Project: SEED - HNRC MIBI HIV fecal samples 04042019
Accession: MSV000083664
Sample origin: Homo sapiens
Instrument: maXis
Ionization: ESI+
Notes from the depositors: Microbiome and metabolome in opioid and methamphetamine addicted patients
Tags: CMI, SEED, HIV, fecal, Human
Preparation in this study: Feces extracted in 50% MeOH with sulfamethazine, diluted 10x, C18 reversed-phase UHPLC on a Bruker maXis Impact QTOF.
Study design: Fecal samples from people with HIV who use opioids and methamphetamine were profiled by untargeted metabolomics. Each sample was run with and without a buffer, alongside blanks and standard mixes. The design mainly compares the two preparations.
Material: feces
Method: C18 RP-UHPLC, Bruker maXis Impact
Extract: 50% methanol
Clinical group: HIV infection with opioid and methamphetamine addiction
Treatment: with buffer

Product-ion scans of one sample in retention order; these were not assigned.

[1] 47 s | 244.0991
[
> 153.0428  78
> 152.0585  999
> 151.0741  77
> 135.0315  142
> 134.0477  44
> 129.1033  41
> 110.0361  150
> 79.0561  58
]

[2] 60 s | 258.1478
[
> 229.0525  48
> 152.0606  87
> 151.0746  999
> 134.0475  419
]

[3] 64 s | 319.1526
[
> 239.0952  42
> 224.0988  94
> 223.0943  770
> 205.0876  60
> 191.0798  41
> 152.0747  133
> 151.0733  999
> 70.0692  43
]

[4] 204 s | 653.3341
[
> 653.3358  999
> 651.3375  19
> 651.2804  20
> 627.8518  20
> 622.0203  29
> 457.2663  20
> 324.1691  19
> 229.1560  33
> 217.0847  23
> 215.1414  23
> 200.1392  28
> 183.1168  19
> 182.0803  18
> 175.1155  23
> 173.1280  23
> 165.0581  31
> 159.1142  24
> 136.0762  38
> 129.1019  53
> 120.0818  41
> 86.0991  44
> 84.0469  28
]

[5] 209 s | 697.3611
[
> 697.3636  999
> 695.2716  47
> 405.1414  40
> 283.1454  49
> 254.1510  47
> 243.1324  40
> 229.1545  91
> 229.1227  61
> 215.1387  67
> 209.0966  46
> 201.1230  100
> 199.1822  42
> 173.1297  124
> 169.1015  52
> 160.0954  40
> 159.0936  41
> 140.0793  48
> 136.0756  116
> 129.1037  105
> 120.0802  94
> 87.0563  43
> 86.0980  118
]

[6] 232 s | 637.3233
[
> 637.3230  393
> 634.3456  17
> 633.8386  25
> 514.2416  13
> 513.2438  48
> 512.2404  145
> 470.2614  60
> 469.2579  188
> 468.2508  27
> 346.1801  31
> 345.1770  203
> 344.1740  999
> 343.1674  360
> 329.1527  13
> 279.1349  34
> 271.1437  17
> 180.1042  10
> 129.1036  16
> 86.0981  15
]

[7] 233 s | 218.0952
[
> 213.0784  364
> 212.0716  208
> 211.0636  414
> 172.0509  242
> 170.0709  390
> 166.1007  999
> 158.0556  356
> 144.0406  205
> 136.0489  317
]

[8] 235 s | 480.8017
[
> 479.2061  999
> 462.1934  118
> 461.1977  610
> 418.1558  342
> 393.1331  95
> 392.1415  162
> 361.1297  126
> 344.1569  114
> 313.1703  175
> 312.1570  249
> 311.1519  758
> 299.1148  96
> 284.1209  126
> 283.1229  535
> 221.1404  170
> 177.1125  344
> 133.0865  519
> 120.0839  160
> 102.0694  217
> 89.0615  775
> 80.0551  115
> 73.0322  153
]

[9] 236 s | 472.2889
[
> 470.2675  356
> 347.1911  47
> 346.1830  157
> 345.1805  999
> 344.1810  49
> 303.1709  40
> 286.1627  28
> 285.1618  97
> 272.1535  25
> 240.1054  35
> 199.1821  56
> 180.1048  34
> 178.0879  52
> 177.1092  26
> 166.0879  173
> 133.0872  92
> 129.1029  45
> 126.0924  85
> 102.0679  31
> 89.0614  100
> 86.0990  41
> 84.0797  32
]

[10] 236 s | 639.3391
[
> 639.3376  999
> 516.2770  36
> 515.2574  144
> 514.2538  599
> 472.2757  46
> 471.2687  245
> 470.2657  686
> 387.2140  90
> 346.1854  180
> 345.1828  768
> 344.1794  45
> 321.1811  42
> 303.1684  46
> 229.1571  51
> 173.1255  35
> 170.0847  78
> 136.0775  37
> 133.0866  101
> 120.0829  62
> 89.0614  96
> 86.0959  65
> 73.0298  36
]

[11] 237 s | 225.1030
[
> 213.0785  233
> 212.0708  205
> 211.0639  165
> 202.0838  87
> 199.0712  105
> 197.0774  102
> 186.0681  163
> 174.0609  89
> 172.0524  426
> 170.0733  127
> 166.0993  999
> 164.0824  112
> 158.0731  173
> 155.0618  106
> 154.0632  291
> 150.0641  116
> 142.0653  107
> 136.0522  429
> 128.0485  177
> 114.0517  101
> 96.0685  88
]

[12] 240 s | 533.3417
[
> 516.2695  48
> 503.6061  46
> 331.1792  40
> 265.1703  62
> 222.1394  40
> 221.1403  149
> 199.0930  49
> 199.0707  42
> 177.1136  538
> 166.0905  157
> 155.1007  121
> 146.0955  46
> 144.0796  147
> 134.0905  93
> 133.0878  999
> 131.0706  59
> 129.1044  173
> 124.0807  98
> 102.0696  71
> 89.0615  699
> 87.0466  128
> 80.0567  69
]

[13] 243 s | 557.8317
[
> 537.2356  64
> 525.2382  68
> 419.2170  52
> 283.1772  51
> 243.1286  60
> 221.1406  66
> 188.1038  59
> 178.1174  51
> 177.1129  441
> 166.0899  180
> 159.0944  70
> 144.0774  319
> 133.0868  999
> 131.0701  80
> 129.1030  86
> 124.0817  147
> 102.0700  171
> 90.0634  61
> 89.0619  690
> 86.0986  55
> 84.0833  47
> 80.0556  57
]

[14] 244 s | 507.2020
[
> 507.2040  185
> 505.2670  342
> 505.1903  30
> 504.2668  999
> 503.2599  57
> 463.2068  35
> 462.1975  110
> 461.1994  340
> 419.1586  38
> 418.1550  154
> 404.1406  42
> 393.1250  35
> 377.1200  30
> 312.1576  33
> 311.1520  175
> 284.1285  30
> 283.1227  65
> 129.1026  36
> 120.0831  35
> 116.0700  35
> 110.0719  43
> 86.0983  34
]

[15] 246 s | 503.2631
[
> 503.2610  999
> 501.2455  82
> 481.2601  31
> 369.1704  27
> 203.0988  21
> 194.0826  53
> 166.0902  26
> 133.0914  25
> 120.0807  23
> 95.0509  25
> 89.0622  37
]

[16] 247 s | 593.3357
[
> 593.3324  519
> 591.3162  24
> 471.2660  20
> 470.2621  83
> 469.2547  244
> 468.2497  254
> 467.2391  10
> 466.2328  13
> 346.1821  35
> 345.1777  272
> 344.1738  999
> 343.1662  523
> 325.1551  15
> 285.1578  11
> 271.1472  11
> 177.1127  15
> 133.0872  32
> 89.0617  27
]

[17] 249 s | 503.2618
[
> 503.2620  999
> 501.2440  11
> 488.2703  9
> 487.2712  22
> 485.2498  10
> 463.2183  13
> 429.2665  8
> 415.2422  11
> 412.2619  7
> 411.2523  15
> 394.2543  8
> 383.2607  7
> 369.2393  8
> 369.2050  7
> 311.2055  10
> 245.1539  6
> 213.1287  7
> 205.1224  6
> 195.1178  7
> 187.1127  13
> 120.0855  8
> 119.0874  6
]

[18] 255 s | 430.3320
[
> 430.3321  999
> 412.3194  14
> 383.2971  6
> 346.1837  5
> 274.2249  6
> 273.2204  40
> 255.2141  26
> 201.1689  5
> 161.1323  44
> 159.1194  6
> 156.1041  20
> 147.1173  6
> 145.1032  5
> 140.1074  25
> 135.1179  5
> 129.0740  6
> 128.0716  173
> 123.1173  9
> 110.0973  6
> 107.0869  10
> 100.0769  24
]

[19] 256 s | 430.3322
[
> 430.3321  999
> 427.3080  10
> 414.3369  13
> 412.3224  13
> 383.2953  11
> 274.2245  8
> 273.2217  34
> 255.2126  30
> 175.1497  9
> 162.1355  8
> 161.1343  59
> 158.1153  7
> 156.1028  17
> 147.1177  23
> 141.1128  7
> 140.1095  22
> 135.1174  10
> 129.0745  15
> 128.0718  227
> 121.1025  11
> 110.0631  10
> 100.0769  33
]

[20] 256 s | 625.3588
[
> 623.0316  257
> 622.0286  999
> 593.3354  22
> 558.0197  35
> 541.0095  23
> 540.0051  113
> 477.9898  42
> 475.9945  28
> 468.2513  30
> 455.9885  28
> 415.9746  19
> 413.9778  19
> 393.9715  26
> 353.9567  11
> 351.9604  13
> 344.1754  11
> 331.9555  13
]

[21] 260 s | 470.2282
[
> 413.2267  72
> 412.2146  113
> 348.1655  101
> 347.1595  360
> 346.1495  215
> 345.1463  999
> 330.1436  98
> 329.1535  76
> 327.1325  51
> 287.1391  159
> 180.1050  100
]

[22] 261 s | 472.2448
[
> 472.2446  999
> 455.2389  42
> 454.2368  53
> 413.2259  116
> 412.2231  387
> 348.1640  241
> 347.1609  984
> 346.1477  63
> 345.1456  223
> 331.1389  89
> 330.1345  282
> 329.1511  264
> 302.1403  94
> 288.1434  104
> 287.1400  799
> 286.1347  54
> 284.1299  44
> 269.1284  160
> 241.1363  50
> 180.1026  118
> 166.0880  60
> 126.0921  63
]

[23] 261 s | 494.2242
[
> 494.2256  999
> 491.2921  13
> 477.2201  13
> 476.1806  16
> 475.1771  23
> 450.2339  13
> 445.1754  22
> 435.1867  35
> 393.1247  65
> 378.1361  14
> 377.1252  20
> 370.1460  14
> 369.1444  42
> 313.1667  17
> 311.1532  72
> 299.1215  16
> 287.1395  15
> 283.1192  71
> 148.0745  19
]

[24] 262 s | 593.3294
[
> 593.3325  554
> 590.3311  58
> 532.1717  82
> 494.2221  67
> 471.2763  74
> 470.2677  294
> 469.2523  61
> 468.2518  167
> 426.2693  137
> 425.2695  306
> 424.2555  108
> 345.1812  155
> 344.1751  49
> 343.1635  49
> 337.2482  61
> 301.1870  223
> 300.1834  999
> 299.1762  587
> 285.1612  53
> 166.0883  49
> 120.0792  51
> 89.0610  54
]

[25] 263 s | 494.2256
[
> 494.2257  999
> 445.1669  40
> 436.1882  36
> 435.1805  117
> 395.1233  33
> 393.1267  140
> 377.1332  34
> 369.1452  73
> 365.0995  47
> 313.1660  59
> 312.1554  46
> 311.1506  260
> 299.1147  94
> 284.1243  57
> 283.1205  320
> 282.1143  45
> 274.2260  53
> 273.2232  38
> 165.0921  29
> 136.9212  37
> 102.0568  35
> 86.0993  31
]

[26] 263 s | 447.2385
[
> 432.3410  26
> 431.3360  280
> 430.3317  999
> 429.3240  27
> 428.3179  57
> 412.3278  25
> 345.1780  62
> 344.1717  230
> 343.1661  421
> 331.1668  38
> 301.1447  54
> 285.1637  30
> 275.1804  24
> 255.2091  34
> 192.1079  25
> 191.1043  160
> 168.1026  27
> 142.0255  23
> 128.0728  70
> 126.0917  80
> 100.0772  32
> 83.0867  27
]

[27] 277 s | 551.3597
[
> 551.3591  626
> 549.3438  14
> 428.2814  43
> 427.2789  308
> 426.2761  999
> 425.2659  15
> 303.1989  12
> 302.1960  104
> 301.1920  536
> 300.1848  95
> 299.1775  34
> 259.1836  10
> 180.1026  17
> 166.0860  12
> 126.0931  26
> 122.0978  12
]

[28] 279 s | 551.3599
[
> 551.3582  635
> 428.2840  47
> 427.2806  317
> 426.2761  999
> 303.1998  16
> 303.1749  12
> 302.1967  142
> 301.1920  597
> 300.1844  46
> 299.1766  13
> 259.1833  11
> 180.1023  19
> 166.0874  21
> 133.0882  10
> 126.0946  16
> 122.0980  11
> 83.0879  12
]

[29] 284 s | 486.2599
[
> 486.2588  999
> 430.3334  49
> 427.2429  41
> 426.2415  116
> 363.1826  36
> 362.1808  213
> 361.1772  776
> 360.1671  39
> 359.1627  106
> 347.1581  52
> 346.1530  374
> 345.1461  204
> 343.1694  41
> 329.1505  87
> 301.1533  79
> 286.1304  60
> 285.1245  71
> 273.1229  63
> 182.0814  170
> 180.1048  100
> 140.1079  56
> 126.0919  36
]

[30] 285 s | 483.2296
[
> 468.2487  38
> 426.2381  97
> 362.1805  198
> 361.1779  999
> 360.1689  47
> 359.1592  118
> 347.1530  43
> 346.1522  392
> 345.1450  300
> 343.1664  56
> 330.1520  33
> 329.1499  72
> 303.1689  92
> 301.1560  119
> 287.1367  35
> 286.1323  68
> 285.1267  67
> 273.1242  68
> 182.0833  179
> 180.1035  139
> 140.1080  66
> 126.0941  67
]

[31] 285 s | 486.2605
[
> 486.2575  999
> 426.2390  155
> 362.1804  204
> 361.1757  898
> 359.1580  167
> 347.1544  98
> 346.1524  308
> 345.1455  329
> 329.1481  124
> 301.1549  126
> 288.1442  58
> 287.1395  96
> 286.1309  61
> 285.1228  100
> 273.1212  78
> 219.1241  64
> 183.0839  68
> 182.0821  193
> 180.1025  164
> 140.1101  143
> 126.0946  95
> 83.0870  69
]

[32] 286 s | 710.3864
[
> 710.3898  632
> 593.3333  70
> 587.3199  172
> 586.3110  554
> 585.3059  999
> 583.2849  70
> 470.2577  78
> 469.2579  86
> 468.2473  183
> 461.2292  98
> 460.2245  152
> 459.2144  112
> 458.2161  54
> 456.2513  261
> 344.1708  169
> 343.1661  846
> 331.1657  180
> 228.1376  63
> 129.1025  149
]

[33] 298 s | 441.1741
[
> 439.2587  15
> 316.1772  59
> 315.1711  250
> 299.0611  26
> 288.1794  17
> 287.1723  112
> 286.1666  26
> 254.1474  17
> 253.1418  162
> 252.1395  999
> 224.1055  53
> 197.1189  37
> 196.1127  293
> 195.1202  49
> 180.1000  15
> 165.0952  22
> 136.0769  15
> 126.0938  16
> 117.0722  41
> 115.0552  19
> 91.0581  25
]

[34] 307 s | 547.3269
[
> 547.3298  251
> 424.2594  25
> 423.2499  251
> 422.2447  999
> 362.2234  22
> 359.2626  25
> 271.1468  19
> 257.1587  21
> 256.1554  75
> 255.1494  351
> 129.1044  26
]

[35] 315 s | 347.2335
[
> 347.2336  999
> 330.2063  104
> 288.2155  65
> 287.2115  191
> 270.1889  79
> 244.2092  85
> 230.1900  81
> 221.0925  222
> 219.0862  57
> 218.0829  320
> 209.0935  48
> 192.0667  150
> 175.0875  465
> 174.0560  54
> 161.0737  92
> 159.0680  61
> 158.0616  104
> 149.0732  369
> 146.0618  55
> 145.0539  47
> 136.0654  53
> 130.0663  123
]

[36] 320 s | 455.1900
[
> 399.3284  38
> 309.0872  46
> 268.1598  25
> 267.1570  189
> 266.1553  999
> 264.0828  38
> 263.0821  126
> 238.1200  60
> 211.1296  61
> 210.1295  240
]

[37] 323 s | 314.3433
[
> 314.3423  999
> 219.1991  31
> 186.2234  173
> 174.1862  104
]

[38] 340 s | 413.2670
[
> 413.2667  999
> 411.2513  124
> 358.2791  10
> 357.2770  50
> 203.1862  12
> 189.1654  13
> 187.1478  14
> 161.1319  16
> 147.1171  22
> 145.1101  16
> 135.1210  24
> 109.1041  17
> 73.0308  10
]

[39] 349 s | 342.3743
[
> 342.3746  999
> 202.2172  77
> 190.9540  38
> 186.2214  140
> 184.2107  47
> 172.9439  62
> 154.9306  117
> 136.9214  65
]

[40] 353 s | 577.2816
[
> 575.4116  14
> 575.3409  29
> 407.1494  12
> 329.1362  41
> 327.1975  29
> 313.1202  69
> 312.1309  150
> 311.1271  999
> 293.2227  20
> 142.9396  269
> 122.9525  14
> 120.9576  14
]

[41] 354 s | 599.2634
[
> 599.2614  65
> 431.0674  12
> 329.1383  47
> 314.1663  16
> 313.1268  89
> 312.1304  154
> 311.1270  999
> 296.1557  18
> 254.2160  11
> 142.9401  192
> 102.0163  16
]

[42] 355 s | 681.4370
[
> 434.2973  37
> 433.2923  113
> 417.2891  47
> 416.2856  287
> 415.2821  999
> 413.2672  17
> 358.2832  23
> 357.2812  31
> 294.2241  90
> 293.2210  993
]

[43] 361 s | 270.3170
[
> 270.3160  999
> 187.2240  27
> 186.2228  347
> 184.2052  40
> 158.1912  23
]

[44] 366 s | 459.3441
[
> 459.3455  999
> 457.3344  69
> 420.2223  52
> 419.2155  247
> 401.2137  46
> 339.2474  34
> 299.2603  133
> 195.0038  88
> 133.0859  29
]

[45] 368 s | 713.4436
[
> 713.4435  999
> 311.1277  6
> 133.0865  8
]

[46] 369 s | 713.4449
[
> 713.4434  999
> 133.0879  6
]

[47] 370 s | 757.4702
[
> 757.4695  999
> 133.0871  6
]

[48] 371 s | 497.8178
[
> 496.2600  134
> 495.2550  344
> 482.2679  120
> 481.2608  533
> 451.2282  260
> 437.2362  539
> 407.2037  113
> 393.2101  355
> 349.1837  373
> 305.1581  260
> 261.1308  136
> 259.2075  135
> 221.1398  119
> 191.1082  175
> 177.1136  363
> 173.0967  135
> 166.0919  168
> 147.0816  382
> 144.0787  192
> 133.0868  999
> 124.0817  129
> 89.0614  598
]

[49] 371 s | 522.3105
[
> 522.3088  999
> 519.7996  30
> 519.2993  37
> 495.2534  22
> 482.2646  15
> 481.2617  76
> 451.2304  22
> 437.2359  55
> 393.2097  39
> 349.1839  31
> 305.1573  20
> 259.2070  13
> 191.1080  16
> 177.1131  39
> 173.0964  13
> 166.0914  15
> 147.0821  31
> 144.0784  29
> 133.0869  97
> 124.0815  12
> 102.0685  13
> 89.0613  66
]

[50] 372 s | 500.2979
[
> 500.2957  999
> 497.7894  35
> 497.2868  35
> 495.2563  50
> 482.2644  16
> 481.2627  68
> 451.2289  26
> 437.2352  86
> 393.2119  44
> 349.1836  61
> 313.2757  24
> 305.1583  35
> 261.1324  25
> 243.1208  19
> 221.1391  18
> 199.0942  20
> 191.1085  20
> 177.1126  43
> 147.0820  44
> 144.0785  25
> 133.0867  93
> 89.0615  83
]

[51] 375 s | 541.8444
[
> 274.2294  12
> 273.2265  163
> 272.2230  999
> 254.2126  23
> 184.1792  18
> 183.1756  133
> 165.1652  12
> 123.1186  12
> 109.1026  35
> 95.0873  36
> 91.0597  32
> 90.0567  882
> 85.1027  18
]

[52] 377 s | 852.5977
[
> 758.4749  39
> 757.4703  86
> 599.3943  50
> 583.3881  64
> 582.3866  339
> 581.3834  999
> 538.3976  20
> 537.3946  63
> 511.4161  27
> 493.4056  25
> 400.2216  22
> 399.2178  90
> 346.1909  60
> 329.1841  36
> 328.1807  210
> 316.1870  687
> 311.1737  19
> 311.1266  27
> 310.1705  116
> 284.1925  19
> 272.2232  26
> 254.2119  21
]

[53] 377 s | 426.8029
[
> 399.2185  165
> 347.1928  57
> 346.1903  262
> 329.1835  210
> 328.1804  999
> 320.2113  116
> 311.1729  155
> 310.1693  700
> 303.2052  129
> 302.2020  774
> 285.1933  134
> 284.1901  863
> 277.1712  57
> 272.2216  112
> 267.1842  122
> 266.1802  570
> 261.1758  55
> 259.1602  164
> 241.1485  173
> 225.1543  54
> 223.1388  149
> 90.0564  366
]

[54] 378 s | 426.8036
[
> 399.2195  75
> 346.1909  248
> 329.1830  163
> 328.1800  999
> 320.2119  105
> 314.1642  45
> 311.1726  117
> 310.1696  669
> 303.2066  105
> 302.2017  714
> 285.1927  112
> 284.1908  877
> 277.1701  50
> 272.2239  138
> 267.1844  76
> 266.1798  481
> 259.1580  175
> 243.1643  61
> 241.1483  184
> 223.1388  110
> 183.1751  65
> 90.0565  455
]

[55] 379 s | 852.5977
[
> 758.4730  44
> 757.4692  104
> 752.5176  16
> 599.3950  43
> 583.3885  52
> 582.3866  285
> 581.3831  835
> 538.3963  19
> 537.3955  52
> 511.4152  22
> 493.4057  25
> 399.2173  73
> 346.1904  42
> 329.1840  30
> 328.1805  191
> 316.1868  999
> 311.1274  35
> 310.1703  95
> 302.2010  16
> 284.1914  17
> 272.2232  24
> 254.2124  22
]

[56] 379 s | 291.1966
[
> 285.1941  100
> 284.1916  999
> 282.1771  110
> 279.1853  64
> 267.1841  193
> 266.1794  757
> 264.1643  129
> 261.1746  167
> 259.1590  211
> 257.1433  66
> 243.1655  109
> 241.1472  195
> 226.0705  61
> 225.1524  63
> 223.1382  209
> 217.0539  67
> 164.0266  73
> 146.0151  76
> 142.9895  66
> 128.0030  176
> 112.0384  197
> 81.0718  97
]

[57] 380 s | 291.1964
[
> 288.1862  135
> 285.1949  144
> 284.1901  999
> 282.1697  114
> 267.1873  128
> 266.1811  516
> 264.1624  67
> 261.1756  121
> 259.1577  233
> 254.2111  77
> 243.1614  96
> 241.1482  350
> 231.1285  54
> 225.1505  65
> 223.1384  200
> 217.0519  63
> 182.0351  78
> 164.0267  123
> 146.0161  126
> 142.9901  134
> 128.0025  87
> 112.0382  127
]

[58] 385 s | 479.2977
[
> 479.2977  999
> 477.2785  14
> 435.2317  11
> 434.2389  47
> 433.2347  129
> 415.2274  16
> 381.1895  14
> 339.2951  12
> 314.2784  13
> 313.2745  61
> 309.2952  10
> 308.2967  52
> 243.1227  12
> 195.0047  41
> 171.0652  24
> 165.0886  16
> 156.0699  9
> 155.0711  21
> 149.0978  12
> 142.0641  13
> 133.1035  9
> 120.9675  28
]

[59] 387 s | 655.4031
[
> 655.4024  999
> 652.3611  8
> 133.0880  13
> 89.0607  9
]

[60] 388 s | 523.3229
[
> 523.3245  999
> 425.2158  17
> 352.2819  33
> 340.2939  36
> 339.2906  193
> 298.2181  24
> 265.2546  17
> 155.0085  33
> 147.0803  17
> 127.0374  14
]
